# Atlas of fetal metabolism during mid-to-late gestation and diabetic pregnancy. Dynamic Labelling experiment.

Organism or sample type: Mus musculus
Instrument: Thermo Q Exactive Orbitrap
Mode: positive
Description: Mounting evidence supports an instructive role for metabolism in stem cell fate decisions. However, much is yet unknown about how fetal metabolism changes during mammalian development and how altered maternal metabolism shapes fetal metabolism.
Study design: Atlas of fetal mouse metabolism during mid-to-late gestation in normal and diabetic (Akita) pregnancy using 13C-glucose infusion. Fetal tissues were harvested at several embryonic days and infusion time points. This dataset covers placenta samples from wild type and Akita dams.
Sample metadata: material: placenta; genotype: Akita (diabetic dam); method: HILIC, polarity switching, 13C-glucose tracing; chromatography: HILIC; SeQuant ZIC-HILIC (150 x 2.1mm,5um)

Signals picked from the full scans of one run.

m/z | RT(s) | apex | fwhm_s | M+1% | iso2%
592.052 | 538 | 8.8e3 | 14 | - | -
303.046 | 538 | 8.2e3 | 28 | - | -
292.981 | 538 | 8.2e3 | 14 | - | -
549.137 | 538 | 6.7e3 | 14 | - | -
306.870 | 538 | 5.7e3 | 59 | - | -
236.081 | 538 | 5.6e3 | 24 | - | -
471.057 | 542 | 3.5e4 | 14 | - | -
144.982 | 542 | 3.2e4 | 360 | - | -
102.128 | 542 | 3.0e4 | 25 | - | -
298.051 | 542 | 2.9e4 | 14 | - | -
465.049 | 542 | 2.0e4 | 14 | - | -
112.108 | 542 | 1.8e4 | 153 | - | -
617.946 | 542 | 1.5e4 | 18 | - | -
116.107 | 542 | 1.4e4 | 25 | - | -
493.039 | 542 | 1.3e4 | 14 | - | -
618.071 | 542 | 1.3e4 | 21 | - | -
201.098 | 542 | 1.2e4 | 14 | - | -
618.197 | 542 | 1.1e4 | 18 | - | -
706.222 | 542 | 8.3e3 | 14 | - | -
230.247 | 542 | 7.6e3 | 626 | - | -
157.097 | 542 | 6.4e3 | 373 | - | -
234.064 | 542 | 6.2e3 | 59 | - | -
160.966 | 542 | 4.6e3 | 107 | - | -
533.176 | 542 | 4.2e3 | 18 | - | -
181.122 | 542 | 4.0e3 | 53 | - | -
209.059 | 542 | 3.8e3 | 48 | - | -
163.038 | 542 | 3.6e3 | 65 | - | -
157.086 | 542 | 3.6e3 | 34 | - | -
289.161 | 545 | 3.6e4 | 17 | - | -
351.186 | 545 | 2.4e4 | 14 | - | -
538.081 | 545 | 1.4e4 | 14 | - | -
445.163 | 545 | 1.4e4 | 28 | - | -
706.080 | 545 | 8.8e3 | 14 | - | -
89.079 | 545 | 5.8e3 | 92 | - | -
187.107 | 545 | 5.4e3 | 34 | - | -
421.172 | 545 | 5.3e3 | 62 | - | -
242.157 | 545 | 4.5e3 | 35 | - | -
242.878 | 545 | 4.2e3 | 46 | - | -
203.183 | 545 | 3.8e3 | 35 | - | -
408.028 | 549 | 3.6e4 | 18 | - | -
